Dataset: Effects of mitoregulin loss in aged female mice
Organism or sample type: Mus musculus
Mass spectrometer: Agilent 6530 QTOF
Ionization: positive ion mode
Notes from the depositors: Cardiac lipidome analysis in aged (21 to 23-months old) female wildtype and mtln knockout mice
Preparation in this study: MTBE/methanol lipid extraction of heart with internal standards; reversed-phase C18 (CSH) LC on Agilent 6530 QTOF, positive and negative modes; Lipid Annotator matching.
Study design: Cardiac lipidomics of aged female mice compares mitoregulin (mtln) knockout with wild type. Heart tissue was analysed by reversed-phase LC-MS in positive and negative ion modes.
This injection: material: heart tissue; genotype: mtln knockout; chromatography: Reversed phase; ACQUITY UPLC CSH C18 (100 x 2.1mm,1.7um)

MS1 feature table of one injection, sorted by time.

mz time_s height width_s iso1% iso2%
340.320 250 6.8e3 5 - -
584.449 250 6.4e3 6 35 -
109.100 250 5.3e3 5 - -
294.167 250 5.2e3 5 - -
234.203 250 4.8e3 5 - -
210.172 250 4.0e3 6 - -
295.174 250 3.4e3 6 - -
194.157 250 3.3e3 6 - -
149.131 250 3.0e3 5 - -
111.080 250 2.8e3 4 - -
170.152 250 2.6e3 4 - -
133.097 250 2.4e3 3 - -
525.365 250 2.3e3 21 - -
477.644 250 2.2e3 4 67 -
240.153 250 2.0e3 37 - -
121.102 250 2.0e3 5 - -
776.650 250 1.9e3 4 - -
286.236 250 1.9e3 4 - -
890.542 250 1.9e3 4 74 -
422.294 250 4.4e3 6 - -
500.428 250 4.3e3 4 52 -
806.607 250 3.4e3 4 - -
1466.889 250 3.3e3 4 94 74
157.049 250 3.2e3 4 - -
350.305 250 3.1e3 9 - -
269.175 250 2.9e3 4 - -
719.629 250 2.9e3 5 61 -
594.369 250 2.2e3 7 - -
334.310 251 1.4e4 10 - -
377.263 251 9.4e3 8 32 -
421.195 251 6.5e3 4 31 -
214.179 251 3.1e3 7 - -
627.465 251 2.4e3 4 - -
437.259 251 2.1e3 5 - -
237.150 251 1.9e3 6 - -
363.255 252 3.9e3 9 - -
556.422 252 3.1e3 4 - -
445.975 252 2.8e3 3 63 -
682.769 252 2.7e3 25 - -
620.404 252 1.9e3 18 - -
630.069 253 5.0e3 6 123 -
944.597 253 3.1e3 6 103 -
798.581 253 2.0e3 13 57 -
531.275 253 1.6e4 4 37 -
328.321 253 1.0e4 5 22 -
938.581 253 2.4e3 5 67 -
618.387 254 4.7e3 6 52 -
695.558 254 3.9e3 6 43 -
335.313 254 3.4e3 11 - -
632.388 254 3.1e3 7 47 -
385.268 254 2.3e3 6 - -
410.399 255 2.4e4 4 29 7
433.243 255 7.7e3 36 - -
654.334 255 2.8e3 4 - -
635.426 255 2.6e3 6 - -
632.045 255 2.3e3 6 - -
348.284 255 2.1e3 8 - -
641.080 255 6.3e3 11 72 -
632.714 255 2.3e3 5 - -
646.923 255 1.8e3 20 - -
640.410 256 7.7e3 9 90 -
456.405 256 4.4e3 6 31 -
552.402 256 4.4e3 6 39 -
406.252 256 2.1e3 3 - -
861.889 256 2.0e3 23 - -
173.078 256 1.8e3 18 - -
437.267 257 7.0e3 3 - -
416.338 257 5.8e3 4 - -
384.774 257 3.6e3 23 - -
480.563 257 3.1e3 10 85 -
861.555 257 2.8e3 26 - -
960.115 257 2.7e3 9 114 -
681.766 257 2.7e3 21 - -
480.812 257 2.5e3 12 94 -
505.333 257 2.3e3 20 - -
646.168 257 2.3e3 21 - -
961.616 257 2.1e3 9 - -
850.543 257 7.8e3 10 88 -
567.366 257 3.8e3 11 106 -
646.670 257 3.4e3 18 - -
743.453 257 2.1e3 6 - -
533.336 257 1.9e3 8 - -
744.119 257 1.8e3 4 - -
389.262 258 5.7e3 4 32 -
482.425 258 2.1e3 4 - -
435.310 259 5.5e3 7 - -
454.425 259 5.5e3 6 44 -
317.145 259 5.1e3 10 - -
646.423 259 4.4e3 19 - -
225.209 259 3.3e3 9 - -
331.161 259 3.1e3 9 - -
239.223 259 2.5e3 11 - -
227.203 259 2.2e3 4 - -
618.397 259 1.9e3 11 - -
436.325 259 1.8e3 8 - -
455.335 260 1.4e4 7 - -
450.379 260 3.5e3 6 - -
261.133 260 3.4e3 15 - -
303.129 260 3.4e3 11 - -
682.105 260 2.7e3 17 - -
